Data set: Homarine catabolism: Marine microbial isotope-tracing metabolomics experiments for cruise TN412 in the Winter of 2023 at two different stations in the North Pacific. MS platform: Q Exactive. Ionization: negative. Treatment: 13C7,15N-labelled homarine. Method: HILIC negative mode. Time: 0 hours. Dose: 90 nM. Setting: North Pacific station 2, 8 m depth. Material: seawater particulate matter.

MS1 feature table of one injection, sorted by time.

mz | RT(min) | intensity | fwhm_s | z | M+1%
114.985 | 24.59 | 8.6e4 | 11 | - | -
103.003 | 24.59 | 6.9e4 | 46 | - | -
82.016 | 24.59 | 5.3e4 | 34 | - | -
186.052 | 24.59 | 4.3e4 | 8 | - | -
182.955 | 24.61 | 1.7e5 | 12 | - | -
174.041 | 24.61 | 5.6e4 | 11 | - | -
179.045 | 24.61 | 5.0e4 | 9 | - | -
222.915 | 24.62 | 3.5e5 | 17 | - | -
126.019 | 24.62 | 1.9e5 | 52 | - | -
181.958 | 24.62 | 1.6e5 | 16 | - | -
147.030 | 24.62 | 1.5e5 | 52 | - | -
149.054 | 24.62 | 1.3e5 | 40 | - | -
126.038 | 24.62 | 7.9e4 | 39 | - | -
61.036 | 24.62 | 6.1e4 | 20 | - | -
97.003 | 24.64 | 3.1e5 | 62 | - | -
112.039 | 24.64 | 2.5e5 | 63 | - | -
177.041 | 24.64 | 2.3e5 | 40 | - | -
156.041 | 24.64 | 1.7e5 | 42 | - | -
88.003 | 24.64 | 1.3e5 | 43 | - | -
140.034 | 24.64 | 1.2e5 | 7 | - | -
112.014 | 24.64 | 9.6e4 | 14 | - | -
144.029 | 24.64 | 8.5e4 | 18 | - | -
88.039 | 24.64 | 7.6e4 | 13 | - | -
110.037 | 24.64 | 7.1e4 | 6 | - | -
168.041 | 24.65 | 2.5e5 | 61 | - | -
115.014 | 24.65 | 2.5e5 | 19 | - | -
180.041 | 24.65 | 2.1e5 | 15 | - | -
116.034 | 24.65 | 1.7e5 | 53 | - | -
190.062 | 24.65 | 1.6e5 | 18 | - | -
170.056 | 24.65 | 1.5e5 | 39 | - | -
232.084 | 24.65 | 1.3e5 | 8 | - | -
102.055 | 24.65 | 1.3e5 | 16 | - | -
80.013 | 24.65 | 1.3e5 | 7 | - | -
209.068 | 24.65 | 1.2e5 | 12 | - | -
84.044 | 24.65 | 1.2e5 | 7 | - | -
123.030 | 24.65 | 1.2e5 | 22 | - | -
207.052 | 24.65 | 1.2e5 | 16 | - | -
218.068 | 24.65 | 1.1e5 | 28 | - | -
61.988 | 24.65 | 1.0e5 | 8 | - | -
223.083 | 24.65 | 1.0e5 | 8 | - | -
114.030 | 24.65 | 8.4e4 | 6 | - | -
219.088 | 24.65 | 8.3e4 | 54 | - | -
590.805 | 24.65 | 8.1e4 | 10 | - | -
138.038 | 24.65 | 7.9e4 | 10 | - | -
162.078 | 24.65 | 6.8e4 | 5 | - | -
84.021 | 24.65 | 6.6e4 | 11 | - | -
206.057 | 24.65 | 6.2e4 | 39 | - | -
262.907 | 24.67 | 3.2e5 | 12 | - | -
71.013 | 24.67 | 1.7e5 | 35 | - | -
122.024 | 24.67 | 1.4e5 | 43 | - | -
247.931 | 24.67 | 1.3e5 | 8 | - | -
153.041 | 24.67 | 7.5e4 | 15 | - | -
196.935 | 24.67 | 7.4e4 | 13 | - | -
378.874 | 24.68 | 2.0e5 | 19 | - | -
96.056 | 24.68 | 1.7e5 | 82 | - | -
92.013 | 24.68 | 1.4e5 | 12 | - | -
337.390 | 24.68 | 1.2e5 | 6 | - | -
183.041 | 24.68 | 6.1e4 | 43 | - | -
328.879 | 24.70 | 2.6e5 | 18 | - | -
139.014 | 24.70 | 1.6e5 | 44 | - | -
248.927 | 24.70 | 1.4e5 | 16 | - | -
135.067 | 24.70 | 1.2e5 | 6 | - | -
138.019 | 24.70 | 1.1e5 | 8 | - | -
87.019 | 24.71 | 2.0e5 | 71 | - | -
337.888 | 24.71 | 1.5e5 | 6 | - | -
163.051 | 24.71 | 1.1e5 | 11 | - | -
129.030 | 24.73 | 2.8e5 | 65 | - | -
61.115 | 24.73 | 1.8e5 | 14 | - | -
96.019 | 24.73 | 1.7e5 | 42 | - | -
124.014 | 24.73 | 1.6e5 | 19 | - | -
210.059 | 24.73 | 1.4e5 | 37 | - | -
291.895 | 24.74 | 3.3e5 | 13 | - | -
463.350 | 24.74 | 2.2e5 | 10 | - | -
73.028 | 24.74 | 2.2e5 | 58 | - | -
434.844 | 24.74 | 2.1e5 | 12 | - | -
101.060 | 24.74 | 2.1e5 | 21 | - | -
313.903 | 24.74 | 1.1e5 | 10 | - | -
124.001 | 24.74 | 1.0e5 | 9 | - | -
524.830 | 24.76 | 2.7e5 | 16 | - | -
402.884 | 24.76 | 2.1e5 | 4 | - | -
304.404 | 24.76 | 1.5e5 | 8 | - | -
115.075 | 24.77 | 2.6e5 | 118 | - | -
121.029 | 24.77 | 1.5e5 | 82 | - | -
549.819 | 24.79 | 1.6e5 | 8 | - | -
190.073 | 24.79 | 1.3e5 | 18 | - | -
304.902 | 24.79 | 1.2e5 | 10 | - | -
80.916 | 24.79 | 1.0e5 | 28 | - | -
516.332 | 24.81 | 1.9e5 | 11 | - | -
343.897 | 24.81 | 1.6e5 | 7 | - | -
337.390 | 24.82 | 2.4e5 | 9 | - | -
357.386 | 24.82 | 2.3e5 | 10 | - | -
357.885 | 24.82 | 2.0e5 | 11 | - | -
463.849 | 24.82 | 1.8e5 | 7 | - | -
335.398 | 24.82 | 1.3e5 | 7 | - | -
123.953 | 24.82 | 1.1e5 | 7 | - | -
102.055 | 24.82 | 1.1e5 | 5 | - | -
621.793 | 24.85 | 3.0e5 | 6 | - | -
124.971 | 24.85 | 2.8e5 | 16 | - | -
168.961 | 24.85 | 2.2e5 | 12 | - | -
311.892 | 24.85 | 2.2e5 | 16 | - | -
104.024 | 24.85 | 2.0e5 | 75 | - | -
394.851 | 24.85 | 2.0e5 | 17 | - | -
101.023 | 24.85 | 1.7e5 | 84 | - | -
151.062 | 24.87 | 2.5e5 | 7 | - | -
87.008 | 24.87 | 2.4e5 | 76 | - | -
194.057 | 24.87 | 1.8e5 | 46 | - | -
156.041 | 24.87 | 1.7e5 | 6 | - | -
203.057 | 24.87 | 1.5e5 | 47 | - | -
180.077 | 24.87 | 1.4e5 | 49 | - | -
204.970 | 24.87 | 1.3e5 | 7 | - | -
100.039 | 24.88 | 2.9e5 | 53 | - | -
205.073 | 24.88 | 2.8e5 | 14 | - | -
676.111 | 24.88 | 2.4e5 | 7 | - | -
128.034 | 24.88 | 2.1e5 | 42 | - | -
101.988 | 24.88 | 2.0e5 | 13 | - | -
109.003 | 24.88 | 1.8e5 | 46 | - | -
747.790 | 24.90 | 2.6e5 | 8 | - | -
390.372 | 24.90 | 2.3e5 | 17 | - | -
443.854 | 24.90 | 1.5e5 | 7 | - | -
226.888 | 24.91 | 2.3e5 | 8 | - | -
652.816 | 24.91 | 2.1e5 | 5 | - | -
214.081 | 24.91 | 1.5e5 | 8 | - | -
177.946 | 24.93 | 3.4e5 | 4 | - | -
101.035 | 24.94 | 2.7e5 | 8 | - | -
213.073 | 24.94 | 2.2e5 | 5 | - | -
143.107 | 24.94 | 2.1e5 | 4 | - | -
